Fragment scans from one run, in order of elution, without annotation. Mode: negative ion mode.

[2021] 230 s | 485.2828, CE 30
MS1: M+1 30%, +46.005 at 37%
<peaks>
485.2014	1
485.2830	100
485.3467	1
485.3653	1
</peaks>

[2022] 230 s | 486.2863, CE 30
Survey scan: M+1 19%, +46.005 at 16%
<peaks>
121.8425	1
264.8515	1
322.0565	1
354.1999	1
486.2863	100
</peaks>

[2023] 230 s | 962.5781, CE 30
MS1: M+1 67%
<peaks>
196.0379	7
214.0486	2
281.2488	100
478.2940	26
750.7554	1
801.7624	1
</peaks>

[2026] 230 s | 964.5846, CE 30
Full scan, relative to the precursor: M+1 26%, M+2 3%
<peaks>
110.1268	7
196.9342	6
216.9383	7
216.9508	7
281.2486	100
282.2523	77
283.2555	24
478.2939	17
479.2995	18
480.3021	11
961.7345	8
</peaks>

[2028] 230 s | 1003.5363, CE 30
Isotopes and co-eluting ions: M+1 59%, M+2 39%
<peaks>
127.1140	73
364.7899	79
405.8956	82
494.7189	83
551.1482	72
768.2418	100
</peaks>

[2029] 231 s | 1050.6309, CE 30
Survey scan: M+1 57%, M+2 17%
<peaks>
162.1911	8
281.2489	100
301.8904	7
344.7460	8
407.8187	8
419.6862	8
466.0995	9
475.2253	9
506.3266	56
523.4084	11
754.1718	9
816.4656	10
918.5969	9
</peaks>

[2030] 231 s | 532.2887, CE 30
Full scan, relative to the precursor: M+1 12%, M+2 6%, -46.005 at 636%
<peaks>
90.3206	22
95.1152	28
116.5388	24
141.2083	21
164.8111	22
173.4823	52
173.4915	100
209.0988	25
</peaks>

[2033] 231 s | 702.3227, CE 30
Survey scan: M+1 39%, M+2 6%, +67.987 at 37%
<peaks>
79.9719	4
82.9441	5
112.9856	100
192.1115	5
225.0430	4
391.6694	5
407.6689	5
</peaks>

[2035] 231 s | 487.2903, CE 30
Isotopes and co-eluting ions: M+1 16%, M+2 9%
<peaks>
77.8867	3
98.9367	4
138.0630	3
148.8112	5
148.8194	9
148.8281	11
148.8381	13
148.8470	9
148.8560	4
148.8640	3
226.2546	3
279.2327	8
293.2489	5
425.2836	4
429.1079	4
473.2961	3
487.2892	100
</peaks>

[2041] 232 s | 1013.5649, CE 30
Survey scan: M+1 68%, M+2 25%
<peaks>
75.3506	17
80.1684	17
134.4754	17
145.6611	18
148.3682	19
173.4883	100
192.3658	19
211.5387	16
218.8590	17
232.2106	18
</peaks>

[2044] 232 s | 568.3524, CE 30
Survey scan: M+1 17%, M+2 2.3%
<peaks>
77.8889	2
97.9175	2
211.2303	2
224.0689	5
226.0739	2
242.0802	3
246.9034	3
247.7831	3
281.2488	82
282.2523	100
283.2552	96
507.3286	4
508.3312	42
556.0502	3
</peaks>

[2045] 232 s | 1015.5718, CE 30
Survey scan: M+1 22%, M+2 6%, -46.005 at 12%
<peaks>
81.9599	79
125.8783	82
245.0047	90
461.9785	98
468.2451	100
</peaks>

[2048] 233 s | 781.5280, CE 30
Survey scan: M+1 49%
<peaks>
85.9809	2
110.0146	2
127.1685	2
217.8037	3
276.2178	3
279.2335	4
297.2438	100
372.2990	3
408.2403	3
</peaks>

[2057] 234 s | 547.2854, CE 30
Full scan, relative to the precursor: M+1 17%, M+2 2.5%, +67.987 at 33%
<peaks>
139.9475	2
170.9036	3
196.0380	3
197.0409	2
214.0488	3
235.2930	3
268.9067	3
281.2489	36
282.2523	100
425.8539	3
479.2977	21
</peaks>

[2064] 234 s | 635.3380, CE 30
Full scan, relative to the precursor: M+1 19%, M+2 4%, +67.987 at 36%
<peaks>
112.9855	100
153.9137	6
168.0683	7
180.8760	6
195.2353	7
201.0658	6
225.2448	7
325.9533	7
407.4621	9
586.5046	7
</peaks>

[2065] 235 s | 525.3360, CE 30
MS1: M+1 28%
<peaks>
78.9589	90
89.1057	6
148.9802	6
152.9957	11
305.2079	6
367.3437	6
373.8026	6
479.2953	7
525.3355	100
</peaks>

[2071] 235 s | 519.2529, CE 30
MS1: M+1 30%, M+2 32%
<peaks>
127.9239	28
248.8230	31
304.8485	27
327.8408	30
383.2932	100
403.7738	29
</peaks>

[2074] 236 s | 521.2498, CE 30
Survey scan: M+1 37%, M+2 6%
<peaks>
94.0504	21
102.8517	20
112.9852	100
188.1450	23
208.8387	23
286.7870	22
301.3391	21
345.6629	22
403.7527	23
406.4126	27
421.2828	21
471.7158	26
487.0366	27
</peaks>

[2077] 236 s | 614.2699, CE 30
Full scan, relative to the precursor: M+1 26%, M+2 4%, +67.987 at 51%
<peaks>
98.9997	2
110.1185	2
163.9718	2
196.0379	6
214.0493	3
281.2489	100
317.3303	2
478.2942	59
</peaks>

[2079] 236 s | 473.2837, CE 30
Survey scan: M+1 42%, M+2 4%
<peaks>
82.8963	2
200.8808	2
209.1512	2
269.2130	5
282.0174	2
285.3484	2
408.6973	2
448.4276	2
457.8444	2
473.2829	100
</peaks>

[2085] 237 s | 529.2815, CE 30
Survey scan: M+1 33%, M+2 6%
<peaks>
87.8732	78
139.1187	80
346.0906	85
388.2538	100
452.1635	99
</peaks>

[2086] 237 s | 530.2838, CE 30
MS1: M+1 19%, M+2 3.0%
<peaks>
153.1129	79
376.9052	100
390.4213	93
441.6739	92
</peaks>

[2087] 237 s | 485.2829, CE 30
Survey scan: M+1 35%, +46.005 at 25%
<peaks>
173.4858	1
485.2831	100
</peaks>

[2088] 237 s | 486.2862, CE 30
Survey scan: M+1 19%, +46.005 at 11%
<peaks>
84.0884	1
98.0216	1
114.9013	1
209.9820	1
238.7620	1
250.9750	1
281.1323	1
284.2110	1
486.2864	100
</peaks>

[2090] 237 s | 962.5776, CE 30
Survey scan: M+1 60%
<peaks>
81.8888	2
112.1506	2
127.1207	2
154.1381	2
196.0380	5
197.9818	2
214.0488	2
240.1928	2
281.2488	100
286.3055	2
296.7211	2
302.3468	2
466.8091	2
478.2935	19
481.3174	2
505.5635	2
778.4742	2
907.9896	2
</peaks>

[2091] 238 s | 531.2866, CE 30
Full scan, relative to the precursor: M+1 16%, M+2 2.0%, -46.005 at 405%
<peaks>
78.9723	42
81.0337	41
174.9559	100
261.7142	44
295.8941	43
362.6785	49
485.2831	94
503.2031	46
</peaks>

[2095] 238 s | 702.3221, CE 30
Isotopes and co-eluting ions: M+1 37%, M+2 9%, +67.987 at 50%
<peaks>
112.9855	100
133.8666	4
274.3138	5
281.2479	5
</peaks>

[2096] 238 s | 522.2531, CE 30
<peaks>
78.9588	5
110.0304	4
111.1292	4
124.0981	5
134.0570	4
152.9959	100
171.0070	6
195.1281	3
408.1587	4
413.6693	4
435.2516	24
497.1083	4
</peaks>

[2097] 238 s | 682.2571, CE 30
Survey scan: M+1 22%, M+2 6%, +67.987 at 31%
<peaks>
112.9856	11
196.0377	9
211.8614	5
214.7728	6
259.8805	6
281.2489	100
408.2426	8
478.2946	68
553.8405	7
</peaks>

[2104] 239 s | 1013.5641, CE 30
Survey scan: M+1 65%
<peaks>
78.0878	75
91.0347	92
98.9297	83
134.0189	89
181.0763	93
198.1836	88
272.2635	88
492.5185	87
499.4244	97
623.0231	89
926.2303	100
</peaks>

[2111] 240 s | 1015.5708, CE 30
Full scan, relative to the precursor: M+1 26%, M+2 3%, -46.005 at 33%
<peaks>
171.8284	82
311.1651	87
347.8078	93
407.4384	100
411.7193	92
681.3408	84
</peaks>

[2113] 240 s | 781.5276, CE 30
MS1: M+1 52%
<peaks>
146.0130	2
238.9898	2
279.2333	2
297.1525	2
297.2438	100
305.8371	2
421.4070	2
493.1506	2
765.2488	2
</peaks>

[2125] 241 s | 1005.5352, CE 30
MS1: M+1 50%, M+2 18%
<peaks>
80.0925	70
825.0386	83
857.9442	100
900.6741	88
</peaks>

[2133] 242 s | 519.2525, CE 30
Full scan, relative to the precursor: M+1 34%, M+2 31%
<peaks>
76.0474	58
88.9833	48
94.1077	50
125.1549	53
138.8353	50
142.8602	54
155.0569	55
383.2924	100
452.6763	67
513.6191	50
</peaks>

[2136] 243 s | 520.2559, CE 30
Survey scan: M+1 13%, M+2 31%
<peaks>
137.0750	22
152.9956	100
166.0942	24
208.7685	21
228.1717	23
255.2348	36
276.2717	26
287.0013	23
361.3932	20
409.3451	22
</peaks>

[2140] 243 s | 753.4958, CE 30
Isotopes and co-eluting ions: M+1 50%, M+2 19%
<peaks>
223.2068	5
269.2125	100
271.8991	2
276.1395	2
293.8064	2
322.1172	2
538.4272	2
543.5857	2
558.1800	2
581.1835	2
</peaks>

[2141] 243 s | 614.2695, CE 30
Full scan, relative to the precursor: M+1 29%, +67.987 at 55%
<peaks>
192.9644	3
196.0374	5
252.1627	4
281.2488	100
295.7598	3
367.1591	3
410.3109	3
478.2942	51
567.8832	3
</peaks>

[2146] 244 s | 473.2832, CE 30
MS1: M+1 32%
<peaks>
110.0213	3
146.0766	2
254.1677	3
269.2123	7
339.2570	3
395.2957	3
404.1763	3
413.3066	5
418.2360	3
473.2830	100
</peaks>

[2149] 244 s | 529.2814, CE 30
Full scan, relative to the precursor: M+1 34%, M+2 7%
<peaks>
250.1529	84
380.7583	92
452.4021	100
498.6695	94
</peaks>

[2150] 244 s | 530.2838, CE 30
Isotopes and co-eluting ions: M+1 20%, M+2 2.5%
<peaks>
276.1926	85
357.0374	100
357.9771	85
366.4335	90
444.3730	90
</peaks>

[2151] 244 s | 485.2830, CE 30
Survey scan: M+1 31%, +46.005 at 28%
<peaks>
485.2830	100
485.3659	1
</peaks>

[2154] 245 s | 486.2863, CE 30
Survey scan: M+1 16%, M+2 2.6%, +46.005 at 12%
<peaks>
104.1374	1
185.9297	1
306.7941	1
340.4081	1
436.6566	1
486.2864	100
</peaks>

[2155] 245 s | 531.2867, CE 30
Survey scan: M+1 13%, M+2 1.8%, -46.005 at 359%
<peaks>
80.9705	31
83.9250	24
146.9379	24
174.9565	100
190.9289	42
317.8751	27
328.6509	28
438.9313	28
485.2865	37
</peaks>

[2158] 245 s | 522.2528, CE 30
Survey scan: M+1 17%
<peaks>
78.9588	7
106.9626	4
112.9859	6
152.9958	100
187.1555	5
208.8741	4
273.3155	5
357.3829	5
435.2519	23
461.2089	5
473.2986	5
</peaks>

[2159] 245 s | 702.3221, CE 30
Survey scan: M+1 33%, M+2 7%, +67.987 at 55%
<peaks>
89.0232	5
89.0272	5
112.9855	100
146.9482	5
147.9588	5
195.0778	6
239.9805	5
283.2898	5
455.0605	6
</peaks>

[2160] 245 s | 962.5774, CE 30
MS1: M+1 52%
<peaks>
76.0798	3
196.0378	7
223.1350	4
281.2489	100
407.5010	4
410.0575	4
425.9762	4
478.2941	14
533.4637	4
598.6458	5
801.0506	4
</peaks>

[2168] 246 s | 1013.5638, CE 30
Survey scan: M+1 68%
<peaks>
186.8847	88
291.0764	82
407.2736	100
476.4072	90
672.8379	92
688.0148	92
</peaks>

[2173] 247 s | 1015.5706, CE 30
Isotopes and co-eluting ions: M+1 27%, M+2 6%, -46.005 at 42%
<peaks>
79.8725	70
80.0090	83
80.0753	86
100.0121	83
142.8888	99
194.0875	79
217.1319	86
227.7577	94
418.7569	98
551.0590	95
644.4734	100
694.1954	93
</peaks>

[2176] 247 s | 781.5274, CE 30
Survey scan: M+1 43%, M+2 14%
<peaks>
77.9969	5
127.8969	5
227.0347	5
296.2303	6
297.2437	100
350.7405	4
350.9907	4
395.3513	5
474.7654	5
577.4069	5
743.0618	5
</peaks>

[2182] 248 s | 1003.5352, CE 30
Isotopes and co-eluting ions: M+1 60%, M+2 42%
<peaks>
111.0109	91
141.9189	82
202.0270	84
261.9098	73
349.7027	85
547.6163	85
614.4240	98
823.1700	100
858.1440	100
929.8471	83
</peaks>

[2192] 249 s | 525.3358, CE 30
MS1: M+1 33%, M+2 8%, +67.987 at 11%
<peaks>
78.9590	100
103.0032	7
112.9852	8
139.0633	6
152.9959	12
174.9564	9
357.0807	7
438.2732	8
482.4268	8
519.9170	7
525.3353	83
</peaks>

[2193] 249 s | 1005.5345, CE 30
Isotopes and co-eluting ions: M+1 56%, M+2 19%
<peaks>
79.9941	55
126.1289	71
154.9727	57
181.8318	58
409.4305	100
414.4337	64
499.6772	62
593.2940	53
603.2956	54
693.9114	62
822.6771	60
826.5283	54
945.0085	61
973.3269	64
</peaks>

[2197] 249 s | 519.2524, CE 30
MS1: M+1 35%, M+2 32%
<peaks>
89.1003	53
93.0590	50
148.9892	57
167.8433	53
178.9487	50
184.1935	59
383.2924	100
388.7214	53
394.4565	55
</peaks>

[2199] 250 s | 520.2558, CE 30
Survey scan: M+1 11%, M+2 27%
<peaks>
108.8474	34
152.9957	100
210.0809	35
217.8324	35
240.0895	38
255.2325	65
384.9807	32
407.2380	36
</peaks>

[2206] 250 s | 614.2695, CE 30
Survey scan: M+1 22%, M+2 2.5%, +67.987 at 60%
<peaks>
151.1767	4
152.9940	4
196.0380	5
275.1053	5
281.2489	100
347.7074	4
350.4173	4
407.4844	5
410.3110	5
478.2943	50
514.0761	4
</peaks>

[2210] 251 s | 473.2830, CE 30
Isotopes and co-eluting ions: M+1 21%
<peaks>
163.1771	4
259.8096	4
269.2126	5
288.0633	4
306.0202	4
473.2831	100
</peaks>

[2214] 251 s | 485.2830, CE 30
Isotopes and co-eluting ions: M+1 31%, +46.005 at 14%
<peaks>
173.4903	1
485.2831	100
</peaks>

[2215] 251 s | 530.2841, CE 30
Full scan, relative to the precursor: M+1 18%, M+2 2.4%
<peaks>
78.7781	45
79.3097	44
87.4834	42
111.7560	46
120.3460	39
173.4840	100
193.5270	39
266.4128	44
282.2097	42
354.5879	49
</peaks>

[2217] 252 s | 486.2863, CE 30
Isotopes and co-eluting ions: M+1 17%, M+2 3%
<peaks>
106.9009	1
121.0996	1
153.9857	1
183.1115	1
192.7995	1
286.1541	1
446.0366	1
486.2865	100
</peaks>

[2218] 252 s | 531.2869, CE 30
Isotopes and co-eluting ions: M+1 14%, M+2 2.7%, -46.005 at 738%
<peaks>
97.8732	13
174.9561	100
190.9284	44
195.0418	13
236.7449	13
242.9440	23
409.1768	16
473.8280	15
485.2809	17
522.0799	16
</peaks>

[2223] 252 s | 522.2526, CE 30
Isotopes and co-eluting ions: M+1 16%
<peaks>
75.0063	6
112.9852	13
140.9974	6
152.9958	100
161.0300	7
171.0060	6
409.9101	6
435.2520	19
</peaks>

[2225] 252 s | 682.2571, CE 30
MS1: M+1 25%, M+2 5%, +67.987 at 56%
<peaks>
112.9857	9
277.8695	10
281.2488	100
478.2943	74
482.7269	9
573.9014	8
</peaks>

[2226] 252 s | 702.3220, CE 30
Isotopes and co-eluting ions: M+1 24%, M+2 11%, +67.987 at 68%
<peaks>
94.0455	10
95.0696	8
112.9856	100
116.0340	10
219.2355	8
221.2417	9
429.7570	10
527.0293	9
</peaks>

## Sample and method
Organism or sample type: Helicoverpa armigera
MS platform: Thermo Fusion Tribrid Orbitrap
Material: whole larvae
Treatment: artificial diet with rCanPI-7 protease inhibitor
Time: mid response (12-24 h)
Medium: artificial diet
Method: negative mode
Run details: sample source: Mid
Study: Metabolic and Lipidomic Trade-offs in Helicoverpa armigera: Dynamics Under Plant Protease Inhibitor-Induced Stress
